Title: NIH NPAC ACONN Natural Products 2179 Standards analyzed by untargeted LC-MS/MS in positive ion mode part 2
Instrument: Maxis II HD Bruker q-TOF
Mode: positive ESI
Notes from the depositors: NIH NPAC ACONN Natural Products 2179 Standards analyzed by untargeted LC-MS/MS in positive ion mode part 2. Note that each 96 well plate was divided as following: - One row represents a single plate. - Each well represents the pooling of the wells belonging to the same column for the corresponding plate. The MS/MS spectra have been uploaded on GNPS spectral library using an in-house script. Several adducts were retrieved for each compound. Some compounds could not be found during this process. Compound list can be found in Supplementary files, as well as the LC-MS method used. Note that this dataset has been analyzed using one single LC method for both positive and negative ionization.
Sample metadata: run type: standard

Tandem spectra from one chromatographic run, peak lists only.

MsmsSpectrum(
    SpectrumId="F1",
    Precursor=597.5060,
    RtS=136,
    peaks=[(73.006, 4), (95.011, 8), (136.975, 6), (148.129, 5), (152.946, 8), (154.985, 10), (155.936, 6), (172.997, 9), (197.003, 4), (226.971, 4), (289.062, 5), (317.941, 5), (321.929, 8), (331.975, 5), (332.115, 5), (342.918, 6), (404.492, 8), (407.474, 4), (451.501, 25), (453.966, 5), (456.031, 5), (480.475, 8), (489.504, 8), (496.652, 5), (498.492, 13), (507.493, 14), (519.490, 57), (519.694, 5), (519.998, 5), (521.483, 5), (528.500, 100), (528.606, 7), (528.996, 34), (536.492, 5), (537.504, 17), (540.001, 9)]
)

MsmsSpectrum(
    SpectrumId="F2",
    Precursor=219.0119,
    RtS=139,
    peaks=[(78.997, 3), (81.034, 4), (90.947, 3), (97.009, 3), (99.005, 6), (107.959, 3), (121.912, 3), (122.978, 3), (123.992, 3), (125.975, 14), (128.006, 3), (134.957, 5), (136.056, 3), (140.998, 14), (143.934, 3), (143.985, 59), (144.971, 5), (145.979, 2), (146.165, 3), (150.002, 3), (152.967, 7), (158.953, 19), (159.006, 100), (161.950, 2), (192.963, 3), (201.001, 13), (201.130, 2), (204.983, 2), (219.010, 18)]
)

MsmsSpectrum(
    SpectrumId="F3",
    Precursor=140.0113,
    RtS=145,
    peaks=[(78.997, 10), (79.019, 8), (80.991, 30), (88.990, 28), (90.981, 5), (97.007, 100), (99.007, 7), (101.991, 21), (108.968, 8), (113.064, 4), (118.020, 10), (122.968, 9), (123.960, 6), (124.965, 32), (125.001, 17)]
)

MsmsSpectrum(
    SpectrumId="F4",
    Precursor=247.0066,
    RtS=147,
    peaks=[(78.995, 4), (79.020, 3), (90.902, 7), (93.985, 3), (95.008, 3), (97.007, 5), (99.004, 6), (108.916, 4), (109.977, 9), (117.918, 3), (121.068, 4), (124.999, 35), (125.974, 19), (126.928, 5), (140.998, 19), (143.012, 52), (143.984, 27), (145.992, 4), (146.912, 3), (148.094, 3), (153.894, 33), (157.010, 3), (159.007, 100), (161.010, 5), (168.918, 30), (168.992, 32), (171.905, 38), (172.904, 2), (181.037, 3), (185.002, 5), (186.928, 71), (187.003, 74), (188.001, 2), (189.919, 11), (204.944, 9), (211.031, 4)]
)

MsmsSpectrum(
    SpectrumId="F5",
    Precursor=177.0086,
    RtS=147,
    peaks=[(76.998, 6), (77.995, 4), (79.024, 3), (86.003, 24), (86.042, 3), (86.996, 16), (87.997, 8), (91.052, 4), (94.132, 3), (95.009, 100), (96.005, 33), (97.002, 6), (99.004, 3), (100.997, 2), (102.950, 3), (104.014, 48), (105.014, 8), (106.013, 3), (108.992, 8), (116.005, 22), (117.004, 20), (118.000, 9), (125.012, 12), (126.009, 8), (137.007, 3), (146.010, 5), (147.006, 12), (148.004, 2)]
)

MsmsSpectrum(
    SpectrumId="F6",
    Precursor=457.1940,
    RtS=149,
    peaks=[(81.068, 5), (98.974, 6), (116.983, 8), (118.017, 5), (143.085, 7), (146.024, 4), (147.033, 5), (161.022, 6), (165.041, 4), (171.085, 4), (177.004, 8), (179.025, 10), (181.104, 6), (182.996, 8), (190.051, 7), (191.041, 11), (195.014, 8), (199.055, 5), (201.004, 6), (202.010, 5), (206.019, 4), (219.017, 17), (237.026, 24), (255.023, 6), (261.032, 4), (262.071, 29), (271.074, 31), (279.041, 32), (321.049, 13), (325.223, 4), (375.896, 4), (391.219, 4), (397.242, 10), (403.093, 9), (421.104, 9), (457.193, 100)]
)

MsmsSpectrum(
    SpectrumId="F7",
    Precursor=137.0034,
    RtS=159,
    peaks=[(76.988, 4), (77.988, 35), (79.023, 2), (86.005, 19), (86.078, 4), (86.994, 53), (88.984, 3), (94.985, 3), (95.009, 100), (95.041, 4), (95.999, 65), (97.002, 8), (97.994, 2), (99.006, 10), (100.002, 3), (104.014, 55), (105.003, 3), (105.017, 9), (107.006, 4), (108.005, 3), (116.004, 17), (118.009, 4), (125.009, 15)]
)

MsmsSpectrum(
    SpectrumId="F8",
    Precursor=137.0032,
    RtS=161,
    peaks=[(71.007, 4), (72.935, 4), (73.935, 2), (74.012, 3), (76.995, 11), (77.987, 21), (80.019, 4), (81.918, 3), (86.005, 25), (86.904, 3), (86.993, 79), (87.995, 7), (95.009, 100), (95.960, 3), (95.999, 93), (96.038, 3), (97.004, 4), (97.995, 3), (99.007, 4), (99.871, 2), (100.983, 4), (102.952, 4), (104.013, 44), (105.009, 4), (105.938, 3), (116.006, 6), (116.969, 3), (120.961, 6)]
)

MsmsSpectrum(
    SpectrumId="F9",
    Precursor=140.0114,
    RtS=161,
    peaks=[(78.995, 37), (80.991, 13), (86.986, 21), (97.005, 98), (99.004, 100), (100.009, 23), (101.994, 46), (107.010, 24), (110.010, 29), (117.006, 25), (122.030, 27), (124.964, 65), (129.967, 16)]
)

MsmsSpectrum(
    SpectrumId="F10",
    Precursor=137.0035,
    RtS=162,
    peaks=[(76.994, 2), (77.987, 14), (78.980, 4), (79.014, 2), (85.970, 2), (86.005, 27), (86.051, 3), (86.993, 77), (87.930, 2), (87.994, 2), (88.864, 3), (95.009, 100), (95.998, 78), (97.005, 9), (98.872, 2), (99.067, 3), (102.947, 2), (104.013, 25), (104.975, 3), (105.013, 4), (116.001, 9), (125.010, 9)]
)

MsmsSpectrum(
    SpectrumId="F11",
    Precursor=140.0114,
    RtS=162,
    peaks=[(76.949, 15), (78.996, 19), (79.020, 34), (80.993, 18), (81.044, 17), (82.017, 19), (87.991, 14), (92.992, 10), (97.007, 100), (99.003, 43), (101.993, 47), (103.978, 15), (108.968, 17), (109.000, 24), (109.981, 23), (110.008, 30), (111.007, 22), (123.996, 10), (124.964, 35), (125.975, 22), (127.944, 16)]
)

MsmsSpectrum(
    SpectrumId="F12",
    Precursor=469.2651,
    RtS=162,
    peaks=[(79.021, 63), (79.056, 18), (129.072, 17), (136.971, 25), (145.092, 29), (147.119, 35), (151.112, 14), (157.102, 18), (161.133, 16), (171.117, 18), (173.134, 30), (177.089, 20), (179.005, 18), (185.134, 22), (193.160, 15), (201.165, 22), (205.125, 16), (209.138, 18), (211.149, 25), (214.997, 21), (222.999, 13), (265.181, 22), (266.191, 13), (269.154, 14), (279.215, 16), (291.207, 51), (309.191, 15), (325.219, 85), (326.224, 28), (337.220, 53), (338.221, 27), (342.220, 14), (353.203, 14), (355.223, 100), (373.236, 75), (391.253, 17)]
)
